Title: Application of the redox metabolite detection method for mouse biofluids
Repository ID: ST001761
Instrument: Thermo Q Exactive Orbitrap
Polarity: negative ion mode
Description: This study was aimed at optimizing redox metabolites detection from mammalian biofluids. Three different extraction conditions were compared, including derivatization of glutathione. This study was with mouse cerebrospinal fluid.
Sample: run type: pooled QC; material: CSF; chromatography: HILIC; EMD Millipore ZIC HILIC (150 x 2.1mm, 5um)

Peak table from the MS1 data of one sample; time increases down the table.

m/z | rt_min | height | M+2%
533.940 | 5.48 | 5.0e4 | -
147.020 | 5.48 | 4.8e4 | -
338.959 | 5.48 | 4.3e4 | -
297.244 | 5.48 | 4.2e4 | -
353.203 | 5.48 | 4.1e4 | -
298.944 | 5.50 | 1.5e5 | -
365.976 | 5.50 | 1.0e5 | -
257.964 | 5.51 | 1.0e5 | -
167.994 | 5.51 | 7.7e4 | -
721.163 | 5.51 | 7.3e4 | -
856.891 | 5.51 | 7.0e4 | -
274.980 | 5.51 | 7.0e4 | -
183.103 | 5.51 | 4.3e4 | -
103.999 | 5.51 | 3.9e4 | -
118.042 | 5.53 | 8.6e4 | -
123.902 | 5.53 | 5.1e4 | -
168.984 | 5.53 | 4.3e4 | -
105.936 | 5.53 | 4.3e4 | -
199.000 | 5.53 | 3.7e4 | -
130.088 | 5.56 | 2.1e5 | -
456.941 | 5.56 | 1.7e5 | -
188.046 | 5.56 | 1.2e5 | -
222.982 | 5.56 | 7.1e4 | -
133.087 | 5.56 | 6.1e4 | -
135.046 | 5.56 | 5.1e4 | -
114.020 | 5.56 | 5.1e4 | -
179.056 | 5.56 | 4.2e4 | -
374.038 | 5.56 | 3.9e4 | -
281.241 | 5.56 | 3.8e4 | -
98.025 | 5.58 | 6.0e4 | -
239.202 | 5.58 | 4.4e4 | -
137.105 | 5.61 | 4.9e5 | -
141.092 | 5.61 | 3.9e4 | -
276.988 | 5.63 | 5.1e5 | -
186.046 | 5.63 | 3.9e5 | -
531.944 | 5.63 | 3.2e5 | -
257.993 | 5.63 | 3.0e5 | -
87.885 | 5.63 | 2.7e5 | -
120.999 | 5.63 | 2.5e5 | -
231.990 | 5.63 | 2.5e5 | -
87.883 | 5.63 | 2.0e5 | -
661.123 | 5.63 | 2.0e5 | -
794.940 | 5.63 | 2.0e5 | -
237.125 | 5.63 | 1.8e5 | -
232.974 | 5.63 | 1.8e5 | -
289.038 | 5.63 | 1.8e5 | -
227.005 | 5.63 | 1.7e5 | -
351.979 | 5.63 | 1.5e5 | -
594.980 | 5.63 | 1.4e5 | -
365.976 | 5.63 | 1.3e5 | -
277.944 | 5.63 | 1.3e5 | -
298.943 | 5.63 | 1.2e5 | -
410.960 | 5.63 | 1.1e5 | -
277.996 | 5.63 | 1.0e5 | -
381.970 | 5.63 | 1.0e5 | -
301.012 | 5.63 | 9.0e4 | -
288.041 | 5.63 | 8.7e4 | -
422.997 | 5.63 | 8.7e4 | -
292.965 | 5.63 | 8.6e4 | -
583.015 | 5.63 | 8.3e4 | -
261.973 | 5.63 | 7.0e4 | -
154.088 | 5.63 | 6.9e4 | -
371.066 | 5.63 | 6.8e4 | -
689.155 | 5.63 | 6.6e4 | -
233.982 | 5.63 | 6.5e4 | -
275.972 | 5.63 | 6.0e4 | -
230.982 | 5.63 | 5.9e4 | -
123.057 | 5.63 | 4.7e4 | -
235.121 | 5.63 | 4.3e4 | -
216.979 | 5.63 | 4.3e4 | -
122.025 | 5.66 | 5.4e4 | -
228.932 | 5.66 | 5.2e4 | -
155.108 | 5.66 | 4.8e4 | -
121.030 | 5.68 | 3.9e5 | -
460.902 | 5.68 | 4.3e4 | -
115.077 | 5.71 | 4.4e5 | -
99.009 | 5.71 | 1.7e5 | -
213.187 | 5.71 | 9.8e4 | -
178.993 | 5.73 | 6.9e5 | -
308.982 | 5.73 | 6.3e5 | -
148.995 | 5.73 | 5.1e5 | -
395.002 | 5.73 | 4.4e5 | -
153.993 | 5.73 | 3.3e5 | -
257.968 | 5.73 | 2.7e5 | -
531.946 | 5.73 | 2.1e5 | -
428.934 | 5.73 | 1.7e5 | -
87.884 | 5.73 | 1.6e5 | -
87.885 | 5.73 | 1.4e5 | -
661.125 | 5.73 | 1.3e5 | -
351.980 | 5.73 | 1.1e5 | -
277.945 | 5.73 | 9.4e4 | -
365.976 | 5.73 | 9.4e4 | -
321.986 | 5.73 | 9.4e4 | -
301.012 | 5.73 | 8.2e4 | -
257.997 | 5.73 | 8.2e4 | -
298.944 | 5.73 | 7.0e4 | -
122.968 | 5.73 | 6.5e4 | -
136.041 | 5.73 | 6.1e4 | -
274.981 | 5.73 | 6.0e4 | -
422.998 | 5.73 | 5.2e4 | -
197.978 | 5.73 | 5.0e4 | -
257.962 | 5.73 | 4.7e4 | -
836.909 | 5.73 | 4.1e4 | -
410.962 | 5.73 | 4.1e4 | -
122.033 | 5.73 | 4.1e4 | -
140.036 | 5.73 | 4.0e4 | -
533.942 | 5.73 | 3.9e4 | -
381.972 | 5.73 | 3.8e4 | -
392.049 | 5.76 | 8.8e4 | -
856.892 | 5.76 | 6.1e4 | -
130.993 | 5.76 | 5.3e4 | -
185.119 | 5.76 | 4.3e4 | -
111.009 | 5.83 | 4.5e5 | -
458.905 | 5.83 | 8.1e4 | -
257.997 | 5.83 | 7.6e4 | -
365.977 | 5.83 | 6.7e4 | -
242.983 | 5.83 | 6.3e4 | -
352.973 | 5.83 | 5.4e4 | -
245.016 | 5.83 | 4.9e4 | -
260.994 | 5.85 | 5.5e5 | -
276.989 | 5.85 | 2.3e5 | -
531.947 | 5.85 | 1.5e5 | -
321.987 | 5.85 | 1.2e5 | -
257.973 | 5.85 | 1.0e5 | 15
398.958 | 5.85 | 9.5e4 | -
661.126 | 5.85 | 8.9e4 | -
231.991 | 5.85 | 8.2e4 | -
594.982 | 5.85 | 7.8e4 | -
277.945 | 5.85 | 6.6e4 | -
351.981 | 5.85 | 5.8e4 | -
277.997 | 5.85 | 5.4e4 | -
298.945 | 5.85 | 5.3e4 | -
227.006 | 5.85 | 5.1e4 | -
410.962 | 5.85 | 4.8e4 | -
292.966 | 5.85 | 4.0e4 | -
422.999 | 5.85 | 4.0e4 | -
222.983 | 5.86 | 6.6e4 | -
117.056 | 5.86 | 3.8e4 | -
257.976 | 5.88 | 1.5e5 | 10
115.077 | 5.88 | 4.2e5 | -
267.075 | 5.88 | 7.4e4 | -
129.056 | 5.91 | 1.1e5 | -
167.995 | 5.91 | 4.5e4 | -
111.009 | 5.93 | 6.7e5 | -
236.006 | 5.93 | 2.4e5 | -
178.993 | 5.96 | 4.4e5 | -
148.995 | 5.96 | 2.2e5 | -
230.991 | 5.96 | 1.3e5 | -
87.885 | 5.96 | 9.6e4 | -
231.990 | 5.96 | 8.1e4 | -
87.884 | 5.96 | 7.3e4 | -
594.980 | 5.96 | 6.8e4 | -
365.976 | 5.96 | 6.3e4 | -
277.996 | 5.96 | 5.4e4 | -
298.944 | 5.96 | 4.3e4 | -
260.993 | 5.98 | 5.2e5 | 7
276.988 | 5.98 | 2.4e5 | -
531.945 | 5.98 | 1.4e5 | -
415.010 | 5.98 | 1.1e5 | -
398.958 | 5.98 | 9.3e4 | -
321.986 | 5.98 | 8.7e4 | -
277.944 | 5.98 | 6.3e4 | -
661.124 | 5.98 | 6.1e4 | -
292.965 | 5.98 | 4.2e4 | -
85.030 | 5.98 | 4.9e5 | -
145.015 | 5.98 | 3.6e5 | -
222.983 | 5.98 | 1.3e5 | -
813.929 | 5.98 | 1.2e5 | -
171.988 | 5.98 | 6.0e4 | -
185.083 | 5.98 | 4.9e4 | -
588.993 | 5.98 | 4.4e4 | -
169.099 | 5.98 | 3.9e4 | -
239.202 | 5.98 | 3.8e4 | -
612.951 | 6.03 | 9.3e4 | -
169.088 | 6.03 | 5.7e4 | -
364.974 | 6.03 | 5.6e4 | -
90.972 | 6.03 | 4.6e4 | -
137.105 | 6.06 | 4.2e5 | -
228.995 | 6.06 | 8.9e4 | -
181.993 | 6.06 | 5.5e4 | -
586.997 | 6.08 | 2.9e5 | -
608.978 | 6.08 | 1.3e5 | -
531.945 | 6.08 | 6.6e4 | -
517.214 | 6.08 | 6.2e4 | -
594.981 | 6.08 | 5.0e4 | -
102.020 | 6.08 | 3.1e5 | -
174.013 | 6.08 | 2.1e5 | -
177.041 | 6.08 | 1.7e5 | -
222.983 | 6.08 | 1.0e5 | -
277.945 | 6.08 | 7.2e4 | -
180.990 | 6.08 | 5.6e4 | -
169.019 | 6.08 | 5.1e4 | -
175.014 | 6.08 | 5.0e4 | -
224.084 | 6.08 | 4.5e4 | -
257.968 | 6.08 | 4.4e4 | -
227.006 | 6.08 | 4.3e4 | -
292.965 | 6.08 | 3.9e4 | -
229.959 | 6.08 | 3.7e4 | -
115.077 | 6.11 | 4.5e5 | -
182.989 | 6.11 | 5.2e4 | -
